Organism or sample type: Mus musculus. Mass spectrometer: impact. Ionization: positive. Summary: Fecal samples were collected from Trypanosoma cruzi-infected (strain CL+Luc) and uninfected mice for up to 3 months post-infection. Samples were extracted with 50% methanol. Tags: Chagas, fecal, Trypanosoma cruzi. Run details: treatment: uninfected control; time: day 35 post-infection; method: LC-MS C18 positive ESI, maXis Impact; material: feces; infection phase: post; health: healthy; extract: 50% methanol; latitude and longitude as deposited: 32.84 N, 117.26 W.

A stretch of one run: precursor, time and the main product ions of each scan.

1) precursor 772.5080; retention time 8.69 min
n	mz	norm. int.
1	117.096	7
2	157.108	4
3	157.126	3
4	175.138	6
5	186.129	3
6	389.253	4
7	419.230	4
8	447.296	3
9	477.271	3
10	593.358	3
11	651.397	3
12	709.437	4
13	767.477	3
14	772.508	100

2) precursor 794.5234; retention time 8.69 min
n	mz	norm. int.
1	117.095	6
2	157.110	3
3	157.124	3
4	175.137	7
5	186.129	4
6	233.178	3
7	389.254	4
8	447.295	4
9	505.334	3
10	563.375	3
11	637.382	4
12	695.419	3
13	753.459	3
14	794.522	100

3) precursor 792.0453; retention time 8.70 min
n	mz	norm. int.
1	87.050	32
2	99.086	40
3	103.043	31
4	117.096	100
5	157.127	52
6	175.138	88
7	186.128	44
8	233.179	66
9	347.171	34
10	389.254	35
11	447.294	39
12	637.377	33
13	695.419	35
14	788.529	33

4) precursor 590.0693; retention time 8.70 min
n	mz	norm. int.
1	99.088	41
2	115.081	59
3	117.095	72
4	133.092	62
5	157.130	43
6	313.200	52
7	389.254	90
8	393.215	49
9	447.298	62
10	505.339	55
11	586.714	100
12	587.033	44
13	587.403	40
14	588.554	45

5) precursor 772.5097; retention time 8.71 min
n	mz	norm. int.
1	99.085	4
2	117.097	8
3	175.138	5
4	186.129	3
5	233.179	3
6	361.185	3
7	389.255	3
8	447.296	4
9	505.336	3
10	535.315	3
11	593.354	3
12	651.394	3
13	709.438	4
14	772.509	100

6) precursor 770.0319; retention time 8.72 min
n	mz	norm. int.
1	99.087	41
2	115.081	30
3	117.096	100
4	157.109	35
5	157.127	49
6	175.138	65
7	186.128	35
8	233.177	41
9	389.251	36
10	447.298	42
11	593.357	29
12	651.395	33
13	709.431	40
14	767.489	31

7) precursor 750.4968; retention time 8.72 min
n	mz	norm. int.
1	117.095	5
2	157.109	3
3	175.138	6
4	389.255	4
5	433.246	3
6	491.286	3
7	607.368	3
8	665.409	4
9	723.451	4
10	747.490	8
11	747.824	9
12	748.153	5
13	748.493	3
14	750.497	100

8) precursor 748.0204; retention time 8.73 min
n	mz	norm. int.
1	103.045	35
2	117.096	89
3	157.128	34
4	175.138	84
5	186.128	32
6	389.254	35
7	447.296	32
8	549.325	33
9	665.410	38
10	723.452	31
11	744.848	77
12	745.187	100
13	745.518	79
14	745.858	31

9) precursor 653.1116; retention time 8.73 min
n	mz	norm. int.
1	115.080	28
2	117.096	100
3	133.090	28
4	175.138	72
5	177.119	34
6	233.178	43
7	389.256	59
8	447.299	47
9	505.340	27
10	563.375	28
11	595.399	38
12	621.422	32
13	650.430	30
14	651.409	32

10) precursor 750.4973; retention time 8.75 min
n	mz	norm. int.
1	117.096	8
2	157.128	3
3	175.136	3
4	375.204	3
5	389.253	4
6	433.243	4
7	447.296	3
8	505.341	3
9	723.450	3
10	747.488	8
11	747.820	9
12	748.160	6
13	748.491	4
14	750.497	100

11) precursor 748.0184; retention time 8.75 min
n	mz	norm. int.
1	117.096	72
2	157.110	25
3	157.126	30
4	175.138	44
5	186.128	27
6	233.180	34
7	389.253	40
8	491.291	27
9	549.326	25
10	607.368	33
11	744.846	70
12	745.183	100
13	745.516	59
14	745.848	37

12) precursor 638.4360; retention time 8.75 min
n	mz	norm. int.
1	115.081	60
2	117.098	57
3	133.092	49
4	175.137	68
5	313.204	44
6	331.216	38
7	389.253	100
8	447.296	91
9	505.341	81
10	563.380	42
11	597.353	34
12	621.419	39
13	635.406	44
14	635.744	36

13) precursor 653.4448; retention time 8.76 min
n	mz	norm. int.
1	87.051	30
2	89.066	28
3	99.086	35
4	117.096	100
5	133.092	37
6	157.109	32
7	157.126	29
8	175.139	56
9	313.204	25
10	389.253	70
11	447.298	49
12	505.334	46
13	583.331	34
14	621.417	26

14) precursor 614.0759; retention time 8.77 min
n	mz	norm. int.
1	117.096	34
2	133.092	11
3	175.139	16
4	313.202	11
5	389.252	19
6	407.191	12
7	447.260	13
8	447.293	11
9	505.331	16
10	581.313	11
11	610.737	65
12	611.069	100
13	611.398	53
14	611.741	17

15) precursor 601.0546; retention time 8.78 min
n	mz	norm. int.
1	99.086	6
2	103.044	6
3	117.096	10
4	175.139	10
5	313.200	5
6	331.213	6
7	389.252	11
8	447.291	12
9	448.299	6
10	505.343	9
11	512.306	7
12	563.372	7
13	595.326	5
14	601.053	100

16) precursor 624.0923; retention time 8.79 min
n	mz	norm. int.
1	115.082	19
2	117.096	59
3	133.091	33
4	157.128	21
5	175.138	36
6	313.203	20
7	389.253	54
8	437.239	25
9	447.294	46
10	505.339	35
11	563.381	26
12	611.363	27
13	621.418	24
14	622.028	100

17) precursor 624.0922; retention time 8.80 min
n	mz	norm. int.
1	89.066	26
2	99.085	26
3	115.080	26
4	117.097	76
5	133.093	30
6	175.137	54
7	313.203	30
8	389.252	49
9	447.297	54
10	505.337	34
11	563.376	23
12	611.369	26
13	621.413	27
14	622.030	100

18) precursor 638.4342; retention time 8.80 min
n	mz	norm. int.
1	115.081	53
2	117.096	100
3	133.091	68
4	175.138	83
5	371.241	61
6	389.253	74
7	447.299	99
8	505.336	51
9	539.309	51
10	563.378	55
11	597.354	62
12	621.414	50
13	635.078	89
14	635.407	71

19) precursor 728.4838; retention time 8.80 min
n	mz	norm. int.
1	117.059	3
2	117.096	7
3	175.137	6
4	233.179	4
5	389.219	4
6	389.255	4
7	447.263	3
8	447.291	3
9	505.298	3
10	505.329	3
11	563.351	4
12	621.386	3
13	679.422	4
14	728.483	100

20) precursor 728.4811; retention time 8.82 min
n	mz	norm. int.
1	117.096	6
2	157.126	2
3	175.138	5
4	186.129	3
5	233.177	3
6	389.216	3
7	389.253	3
8	447.265	2
9	447.296	4
10	505.331	3
11	563.346	4
12	621.384	3
13	679.427	3
14	728.482	100

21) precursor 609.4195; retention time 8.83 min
n	mz	norm. int.
1	115.080	41
2	117.096	100
3	133.091	41
4	144.081	38
5	175.138	85
6	313.199	55
7	331.212	48
8	389.252	90
9	393.213	46
10	447.295	99
11	469.295	49
12	505.337	51
13	563.377	53
14	567.333	45

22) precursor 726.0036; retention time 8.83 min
n	mz	norm. int.
1	117.095	100
2	157.126	49
3	175.137	91
4	233.177	65
5	389.219	50
6	447.266	52
7	447.289	59
8	505.300	44
9	505.339	49
10	621.382	40
11	679.423	33
12	699.478	32
13	699.981	34
14	722.493	42

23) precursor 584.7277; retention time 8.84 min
n	mz	norm. int.
1	89.066	22
2	115.082	15
3	117.097	32
4	157.128	16
5	299.143	100
6	389.251	25
7	435.219	14
8	447.295	28
9	505.332	17
10	581.386	65
11	581.720	83
12	582.051	56
13	582.373	93
14	582.868	44

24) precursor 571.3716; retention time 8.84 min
n	mz	norm. int.
1	103.045	6
2	115.081	5
3	117.096	11
4	175.138	8
5	275.109	4
6	313.202	7
7	331.209	6
8	389.254	11
9	390.256	4
10	439.262	4
11	447.292	8
12	505.336	6
13	565.323	5
14	571.366	100

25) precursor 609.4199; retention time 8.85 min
n	mz	norm. int.
1	87.050	38
2	99.085	51
3	117.097	87
4	175.137	70
5	233.178	60
6	313.201	57
7	331.209	56
8	389.252	82
9	393.216	63
10	440.271	60
11	447.294	95
12	448.298	36
13	505.333	100
14	563.376	51

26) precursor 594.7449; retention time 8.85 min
n	mz	norm. int.
1	117.097	100
2	133.091	36
3	175.137	55
4	233.179	38
5	313.205	52
6	331.207	51
7	371.248	38
8	389.249	91
9	407.227	38
10	447.292	89
11	505.333	85
12	563.373	78
13	591.721	36
14	592.379	38

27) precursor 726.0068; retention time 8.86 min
n	mz	norm. int.
1	115.080	22
2	117.059	21
3	117.096	62
4	157.127	29
5	175.138	38
6	186.129	33
7	233.178	26
8	389.257	37
9	447.257	26
10	447.296	26
11	563.353	27
12	679.428	22
13	722.495	100
14	722.997	35

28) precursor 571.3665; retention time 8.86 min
n	mz	norm. int.
1	115.081	6
2	117.096	15
3	133.090	6
4	175.136	12
5	233.178	5
6	313.200	7
7	331.211	10
8	389.255	15
9	410.239	5
10	429.285	6
11	447.294	14
12	460.814	5
13	505.336	7
14	571.367	100

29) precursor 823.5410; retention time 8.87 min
n	mz	norm. int.
1	115.081	3
2	117.095	7
3	157.127	5
4	175.138	8
5	186.128	4
6	233.179	4
7	389.253	4
8	447.293	5
9	505.339	4
10	637.373	4
11	695.420	4
12	753.456	4
13	811.502	3
14	823.541	100

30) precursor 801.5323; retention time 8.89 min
n	mz	norm. int.
1	99.087	3
2	117.095	5
3	157.109	3
4	157.125	3
5	175.137	5
6	186.127	4
7	233.178	4
8	389.253	4
9	447.294	5
10	505.339	4
11	593.347	3
12	709.440	4
13	767.486	3
14	801.529	100

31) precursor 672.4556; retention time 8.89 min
n	mz	norm. int.
1	87.050	7
2	89.066	6
3	117.097	13
4	133.091	8
5	175.138	13
6	177.116	7
7	233.177	7
8	389.251	6
9	447.292	5
10	505.337	6
11	614.747	6
12	669.449	28
13	669.947	21
14	670.457	100

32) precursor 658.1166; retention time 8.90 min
n	mz	norm. int.
1	89.065	36
2	99.086	38
3	117.096	100
4	133.090	53
5	157.127	32
6	175.137	55
7	177.118	37
8	389.254	49
9	447.293	41
10	505.326	33
11	563.369	38
12	621.414	35
13	655.096	64
14	655.428	38

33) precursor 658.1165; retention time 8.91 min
n	mz	norm. int.
1	87.051	36
2	99.084	38
3	115.080	45
4	117.095	100
5	133.092	64
6	157.126	38
7	175.137	68
8	177.118	36
9	233.177	35
10	389.251	34
11	447.297	58
12	505.339	50
13	655.089	44
14	655.418	33

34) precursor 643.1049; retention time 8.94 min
n	mz	norm. int.
1	99.086	45
2	103.045	32
3	115.081	43
4	117.096	100
5	133.092	81
6	175.138	74
7	177.116	44
8	371.241	34
9	389.255	36
10	447.292	88
11	563.378	38
12	640.084	56
13	640.414	47
14	640.755	39

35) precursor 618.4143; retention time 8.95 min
n	mz	norm. int.
1	117.096	47
2	133.091	17
3	157.128	17
4	175.137	29
5	233.176	15
6	363.164	17
7	389.256	31
8	447.294	44
9	505.336	33
10	563.377	16
11	615.405	100
12	615.739	94
13	616.075	60
14	616.396	24

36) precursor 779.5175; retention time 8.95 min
n	mz	norm. int.
1	99.085	4
2	117.096	10
3	157.108	4
4	157.126	5
5	175.138	11
6	186.129	4
7	233.179	6
8	389.250	4
9	447.292	5
10	491.317	3
11	505.336	4
12	665.412	4
13	723.450	4
14	779.517	100

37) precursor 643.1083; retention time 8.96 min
n	mz	norm. int.
1	89.066	43
2	117.097	100
3	133.092	34
4	157.127	38
5	175.137	81
6	177.117	35
7	233.178	34
8	331.209	41
9	389.251	45
10	447.296	83
11	505.337	48
12	563.379	46
13	611.366	35
14	621.420	41

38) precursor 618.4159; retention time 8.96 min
n	mz	norm. int.
1	117.096	22
2	175.139	13
3	331.209	11
4	389.252	23
5	421.211	9
6	447.294	20
7	505.340	16
8	563.375	13
9	595.335	12
10	615.406	100
11	615.740	81
12	616.079	31
13	616.410	25
14	616.738	9

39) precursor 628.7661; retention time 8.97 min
n	mz	norm. int.
1	99.086	49
2	115.081	45
3	117.097	99
4	133.090	52
5	157.129	47
6	175.137	76
7	177.116	39
8	389.254	89
9	447.292	100
10	505.336	54
11	563.377	51
12	621.413	44
13	625.403	75
14	625.746	58

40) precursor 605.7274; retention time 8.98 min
n	mz	norm. int.
1	87.050	6
2	99.085	6
3	103.044	7
4	117.096	12
5	175.138	14
6	313.203	7
7	331.212	7
8	389.254	10
9	435.222	6
10	447.295	13
11	505.334	11
12	563.379	10
13	603.407	8
14	605.726	100

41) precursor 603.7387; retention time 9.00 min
n	mz	norm. int.
1	87.049	21
2	117.095	28
3	175.137	21
4	313.203	17
5	319.138	15
6	371.240	15
7	377.179	15
8	389.254	27
9	447.295	28
10	505.335	29
11	600.730	87
12	601.062	100
13	601.398	50
14	601.735	22

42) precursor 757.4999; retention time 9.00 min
n	mz	norm. int.
1	117.096	7
2	157.108	3
3	157.127	5
4	175.137	6
5	186.127	3
6	233.178	4
7	389.222	3
8	389.254	5
9	447.292	6
10	505.304	4
11	505.339	3
12	563.369	4
13	737.475	3
14	757.503	100

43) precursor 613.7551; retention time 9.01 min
n	mz	norm. int.
1	115.080	24
2	117.097	72
3	133.091	35
4	175.137	49
5	355.074	36
6	371.243	25
7	389.253	60
8	447.287	43
9	476.298	26
10	505.334	49
11	563.375	26
12	610.731	26
13	611.392	100
14	611.896	48

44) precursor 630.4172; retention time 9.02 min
n	mz	norm. int.
1	117.095	13
2	223.067	33
3	225.047	14
4	285.014	25
5	299.064	29
6	355.072	61
7	356.073	25
8	357.069	13
9	359.031	17
10	371.103	13
11	389.253	13
12	447.293	12
13	563.382	10
14	630.417	100

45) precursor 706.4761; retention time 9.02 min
n	mz	norm. int.
1	87.049	37
2	99.085	53
3	117.097	100
4	133.090	76
5	157.126	38
6	166.094	47
7	175.137	77
8	177.116	51
9	233.178	50
10	389.255	34
11	447.291	35
12	505.336	31
13	648.777	36
14	649.106	43

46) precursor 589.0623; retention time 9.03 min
n	mz	norm. int.
1	117.095	20
2	175.137	21
3	299.141	47
4	300.144	18
5	301.159	100
6	302.160	15
7	313.201	14
8	389.254	14
9	447.295	21
10	586.052	53
11	586.390	48
12	586.721	34
13	587.062	22
14	587.549	11

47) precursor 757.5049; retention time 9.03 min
n	mz	norm. int.
1	99.086	4
2	117.096	13
3	157.125	6
4	175.137	10
5	186.130	5
6	233.178	4
7	389.253	6
8	447.292	7
9	505.331	5
10	563.374	4
11	621.402	5
12	679.456	5
13	737.490	5
14	757.503	100

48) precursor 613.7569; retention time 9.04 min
n	mz	norm. int.
1	117.096	89
2	133.091	43
3	157.127	35
4	175.138	51
5	331.212	35
6	349.185	45
7	389.253	100
8	447.296	87
9	505.333	60
10	523.305	31
11	563.382	46
12	610.394	35
13	611.393	64
14	611.892	61

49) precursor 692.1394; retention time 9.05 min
n	mz	norm. int.
1	89.065	47
2	99.086	54
3	115.081	56
4	117.095	100
5	133.091	65
6	157.128	50
7	175.137	81
8	177.116	32
9	233.179	52
10	389.254	49
11	447.292	60
12	563.379	31
13	679.462	32
14	689.119	36

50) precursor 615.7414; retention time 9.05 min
n	mz	norm. int.
1	117.096	13
2	133.090	7
3	175.137	11
4	313.203	9
5	331.211	7
6	349.187	8
7	389.249	14
8	447.294	18
9	476.299	6
10	505.335	14
11	506.340	6
12	563.377	10
13	581.349	6
14	615.741	100

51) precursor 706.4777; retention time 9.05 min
n	mz	norm. int.
1	99.086	34
2	117.096	100
3	133.090	47
4	157.126	40
5	175.137	57
6	177.116	33
7	233.179	33
8	389.243	42
9	505.338	29
10	621.428	34
11	649.106	60
12	699.437	33
13	703.119	51
14	703.452	44

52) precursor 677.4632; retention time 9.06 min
n	mz	norm. int.
1	89.066	41
2	99.084	48
3	115.081	54
4	117.095	100
5	133.090	89
6	144.080	44
7	157.126	45
8	175.138	93
9	233.178	43
10	389.254	39
11	449.277	38
12	674.107	60
13	674.443	98
14	674.771	66

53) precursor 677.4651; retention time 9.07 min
n	mz	norm. int.
1	87.050	35
2	89.065	83
3	103.043	30
4	115.081	49
5	117.096	100
6	133.091	79
7	157.129	45
8	175.135	67
9	177.117	52
10	463.295	30
11	563.378	30
12	619.420	38
13	674.440	64
14	674.778	37

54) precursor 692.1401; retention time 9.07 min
n	mz	norm. int.
1	87.050	40
2	89.065	38
3	99.085	32
4	115.080	40
5	117.097	100
6	133.091	37
7	175.137	71
8	177.116	36
9	313.203	34
10	389.250	48
11	447.298	64
12	505.334	40
13	563.377	34
14	689.124	33

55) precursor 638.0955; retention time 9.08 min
n	mz	norm. int.
1	87.049	92
2	115.081	46
3	117.096	100
4	133.092	54
5	175.139	61
6	389.253	54
7	447.291	57
8	505.339	43
9	563.383	41
10	634.744	50
11	635.079	82
12	635.149	86
13	635.415	47
14	636.158	39

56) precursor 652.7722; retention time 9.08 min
n	mz	norm. int.
1	117.096	38
2	157.125	13
3	175.138	20
4	389.250	16
5	447.292	15
6	476.280	15
7	505.313	17
8	505.332	19
9	563.372	14
10	649.428	60
11	649.763	100
12	650.099	40
13	650.428	31
14	650.764	20

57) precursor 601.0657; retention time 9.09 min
n	mz	norm. int.
1	115.080	7
2	117.096	18
3	175.138	12
4	313.203	7
5	331.213	7
6	363.206	6
7	371.245	6
8	389.253	15
9	396.246	6
10	425.269	6
11	447.294	18
12	505.329	7
13	563.381	8
14	601.066	100

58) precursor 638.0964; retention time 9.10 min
n	mz	norm. int.
1	87.050	80
2	117.097	75
3	133.090	31
4	175.137	60
5	233.179	36
6	389.255	45
7	447.295	56
8	505.335	41
9	563.375	40
10	621.419	41
11	634.752	71
12	635.091	100
13	635.416	66
14	635.746	42

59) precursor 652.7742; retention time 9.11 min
n	mz	norm. int.
1	115.080	6
2	117.096	13
3	133.091	5
4	175.137	13
5	177.116	4
6	389.252	10
7	447.293	9
8	505.328	8
9	563.374	4
10	649.428	68
11	649.765	100
12	650.098	52
13	650.433	28
14	650.770	8

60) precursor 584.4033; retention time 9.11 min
n	mz	norm. int.
1	117.096	73
2	175.138	60
3	299.143	56
4	301.158	70
5	313.200	57
6	319.171	48
7	377.220	53
8	389.253	100
9	390.253	54
10	447.292	76
11	461.301	60
12	505.334	67
13	563.383	52
14	582.371	68

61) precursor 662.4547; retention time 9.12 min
n	mz	norm. int.
1	99.086	44
2	115.080	50
3	117.096	100
4	133.091	63
5	157.129	37
6	175.137	86
7	177.117	33
8	233.179	38
9	389.252	39
10	447.294	70
11	505.335	60
12	621.416	33
13	659.434	60
14	659.767	38

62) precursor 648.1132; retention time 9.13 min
n	mz	norm. int.
1	87.050	34
2	89.065	37
3	99.086	60
4	115.080	37
5	117.096	100
6	133.090	57
7	175.137	64
8	233.178	42
9	410.260	36
10	505.337	43
11	563.371	35
12	644.764	43
13	645.093	53
14	645.426	32

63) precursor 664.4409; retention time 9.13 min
n	mz	norm. int.
1	117.096	18
2	133.092	10
3	157.128	6
4	175.138	11
5	177.116	7
6	375.223	5
7	389.254	10
8	437.239	5
9	447.296	12
10	505.333	11
11	563.374	7
12	621.418	6
13	661.429	8
14	664.439	100

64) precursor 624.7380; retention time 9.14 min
n	mz	norm. int.
1	81.037	6
2	117.096	19
3	157.128	8
4	175.136	10
5	313.200	7
6	389.255	15
7	432.257	6
8	447.293	13
9	505.335	13
10	563.376	9
11	609.348	6
12	621.420	12
13	622.029	17
14	624.738	100

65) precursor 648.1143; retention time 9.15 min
n	mz	norm. int.
1	89.066	33
2	99.085	31
3	117.096	100
4	133.090	42
5	157.125	27
6	175.138	60
7	177.118	35
8	389.252	44
9	447.293	69
10	505.337	55
11	563.377	30
12	621.415	45
13	644.759	40
14	645.088	31

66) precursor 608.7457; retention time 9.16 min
n	mz	norm. int.
1	117.096	80
2	175.138	51
3	313.202	29
4	331.212	44
5	389.253	78
6	391.199	27
7	439.265	29
8	447.293	100
9	448.298	26
10	449.239	26
11	505.336	42
12	563.372	40
13	605.395	59
14	605.731	42

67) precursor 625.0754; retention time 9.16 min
n	mz	norm. int.
1	99.086	8
2	117.096	17
3	157.126	6
4	175.138	9
5	313.201	8
6	371.236	6
7	389.255	16
8	403.232	9
9	432.255	7
10	447.294	17
11	505.336	11
12	563.379	8
13	622.030	19
14	625.073	100

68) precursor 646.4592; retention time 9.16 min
n	mz	norm. int.
1	117.097	100
2	133.091	49
3	175.137	68
4	389.252	66
5	393.216	41
6	447.296	56
7	505.337	81
8	563.373	44
9	620.409	35
10	625.376	36
11	643.407	84
12	644.086	52
13	644.419	88
14	644.755	64

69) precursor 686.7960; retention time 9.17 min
n	mz	norm. int.
1	115.080	46
2	117.096	100
3	133.092	49
4	157.128	45
5	175.137	70
6	389.252	35
7	447.297	39
8	664.100	52
9	664.442	69
10	683.445	88
11	684.107	39
12	684.449	54
13	684.960	65
14	685.218	57

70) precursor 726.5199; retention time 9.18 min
n	mz	norm. int.
1	99.086	27
2	115.080	33
3	117.096	100
4	133.091	40
5	157.127	36
6	175.138	53
7	233.179	36
8	313.202	28
9	389.253	54
10	447.296	66
11	505.337	61
12	563.378	52
13	621.420	42
14	679.462	33

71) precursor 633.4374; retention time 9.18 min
n	mz	norm. int.
1	87.049	31
2	117.096	100
3	133.091	63
4	175.137	55
5	233.178	35
6	331.213	37
7	389.255	60
8	447.293	67
9	505.335	52
10	563.375	42
11	621.422	35
12	630.416	35
13	630.745	31
14	631.904	57

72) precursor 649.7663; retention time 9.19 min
n	mz	norm. int.
1	117.096	12
2	157.108	6
3	175.138	11
4	389.252	10
5	393.214	8
6	440.268	7
7	447.295	15
8	469.293	6
9	498.313	6
10	505.338	13
11	563.377	12
12	621.423	9
13	625.380	8
14	649.765	100

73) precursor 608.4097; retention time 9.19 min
n	mz	norm. int.
1	87.050	12
2	117.096	29
3	133.092	14
4	175.137	18
5	313.200	13
6	331.214	14
7	389.254	22
8	447.298	29
9	505.335	24
10	563.380	17
11	605.401	83
12	605.740	100
13	606.070	48
14	606.398	16

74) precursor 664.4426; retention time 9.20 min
n	mz	norm. int.
1	87.048	7
2	117.097	21
3	133.089	7
4	175.137	17
5	331.211	8
6	389.255	14
7	437.236	7
8	447.291	12
9	462.286	7
10	495.276	7
11	505.338	9
12	563.378	11
13	621.420	12
14	664.441	100

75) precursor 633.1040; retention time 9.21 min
n	mz	norm. int.
1	117.096	88
2	133.091	55
3	157.128	37
4	175.138	78
5	313.203	39
6	331.214	32
7	349.187	35
8	389.251	95
9	447.293	100
10	505.336	61
11	563.380	72
12	621.417	51
13	629.744	42
14	630.077	50

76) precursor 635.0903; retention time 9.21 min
n	mz	norm. int.
1	117.097	12
2	133.091	6
3	175.136	9
4	233.179	6
5	313.201	6
6	349.186	7
7	389.251	14
8	447.295	16
9	505.330	16
10	563.373	10
11	581.350	5
12	621.414	8
13	632.157	7
14	635.090	100

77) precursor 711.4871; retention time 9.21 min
n	mz	norm. int.
1	87.050	34
2	99.087	46
3	115.081	43
4	117.096	100
5	133.091	69
6	144.082	25
7	175.138	72
8	177.119	40
9	233.178	38
10	477.298	29
11	563.376	27
12	653.413	26
13	708.133	35
14	708.464	48

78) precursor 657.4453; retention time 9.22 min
n	mz	norm. int.
1	87.049	34
2	103.044	37
3	117.096	100
4	175.137	51
5	389.253	53
6	447.297	64
7	563.374	47
8	634.751	82
9	635.090	94
10	635.421	53
11	654.094	43
12	654.426	97
13	654.761	53
14	655.081	34

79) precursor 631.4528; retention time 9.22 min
n	mz	norm. int.
1	117.096	56
2	133.091	21
3	175.138	51
4	233.180	23
5	331.212	22
6	349.186	27
7	389.251	48
8	447.294	63
9	505.332	43
10	563.376	40
11	581.361	20
12	621.418	30
13	629.415	100
14	629.747	89

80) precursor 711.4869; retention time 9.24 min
n	mz	norm. int.
1	89.065	35
2	99.085	42
3	115.081	41
4	117.097	100
5	133.089	56
6	144.083	35
7	157.126	46
8	175.137	54
9	233.179	36
10	433.276	32
11	447.296	41
12	505.332	34
13	563.377	32
14	708.463	44

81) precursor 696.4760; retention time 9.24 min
n	mz	norm. int.
1	89.066	33
2	99.086	48
3	115.082	46
4	117.096	100
5	133.090	42
6	157.128	39
7	175.137	56
8	177.116	38
9	233.178	36
10	389.252	31
11	447.295	34
12	693.452	61
13	693.790	35
14	694.122	36

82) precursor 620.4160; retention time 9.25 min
n	mz	norm. int.
1	117.096	11
2	133.090	5
3	175.138	9
4	313.201	6
5	331.213	8
6	371.243	5
7	389.253	11
8	447.296	12
9	483.307	5
10	505.334	12
11	537.324	5
12	563.379	6
13	595.368	6
14	620.413	100

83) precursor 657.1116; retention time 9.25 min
n	mz	norm. int.
1	87.051	55
2	115.081	36
3	117.096	100
4	133.093	40
5	175.139	77
6	233.178	48
7	389.254	42
8	447.295	58
9	505.338	38
10	634.757	45
11	635.087	52
12	653.747	44
13	654.093	95
14	654.428	52

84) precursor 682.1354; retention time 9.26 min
n	mz	norm. int.
1	89.065	36
2	99.086	31
3	115.079	32
4	117.096	100
5	133.091	64
6	157.127	46
7	175.138	62
8	233.178	36
9	389.250	30
10	447.294	34
11	678.779	51
12	679.116	40
13	679.448	65
14	679.688	32

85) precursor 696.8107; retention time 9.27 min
n	mz	norm. int.
1	87.050	48
2	89.066	41
3	99.086	48
4	115.081	33
5	117.096	100
6	133.091	89
7	157.127	47
8	175.138	71
9	233.180	35
10	389.251	42
11	447.290	50
12	563.381	47
13	679.464	35
14	693.455	51

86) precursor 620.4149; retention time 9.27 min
n	mz	norm. int.
1	117.095	10
2	175.139	9
3	186.129	6
4	313.204	6
5	363.201	5
6	371.246	8
7	389.253	12
8	396.242	7
9	425.269	5
10	447.296	13
11	505.335	10
12	512.333	6
13	563.377	8
14	620.413	100

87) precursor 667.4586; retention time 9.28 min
n	mz	norm. int.
1	87.050	39
2	89.066	27
3	99.086	28
4	117.096	77
5	133.091	43
6	157.128	29
7	175.138	75
8	447.293	30
9	505.333	32
10	563.376	30
11	621.420	27
12	664.106	67
13	664.440	100
14	664.774	36

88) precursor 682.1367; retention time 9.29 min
n	mz	norm. int.
1	87.050	35
2	89.065	33
3	99.086	55
4	115.081	34
5	117.096	100
6	133.089	47
7	175.139	55
8	233.180	38
9	389.253	42
10	447.294	43
11	505.339	41
12	563.379	36
13	679.121	34
14	679.459	65

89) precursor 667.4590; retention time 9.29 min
n	mz	norm. int.
1	87.050	73
2	99.086	55
3	115.081	49
4	117.095	100
5	133.090	46
6	157.127	48
7	175.137	63
8	177.117	51
9	389.253	46
10	447.295	43
11	505.332	36
12	664.106	52
13	664.441	76
14	664.773	43

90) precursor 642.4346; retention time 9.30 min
n	mz	norm. int.
1	117.097	91
2	133.090	38
3	157.126	36
4	175.138	60
5	233.177	43
6	389.252	56
7	447.292	77
8	505.337	48
9	563.377	55
10	621.420	39
11	639.422	61
12	639.756	58
13	640.412	100
14	640.913	54

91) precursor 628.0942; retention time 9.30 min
n	mz	norm. int.
1	117.096	90
2	157.127	45
3	175.137	58
4	233.177	34
5	313.204	46
6	333.155	38
7	389.253	100
8	447.293	82
9	448.294	36
10	505.337	91
11	563.371	55
12	621.420	40
13	624.746	35
14	625.074	38
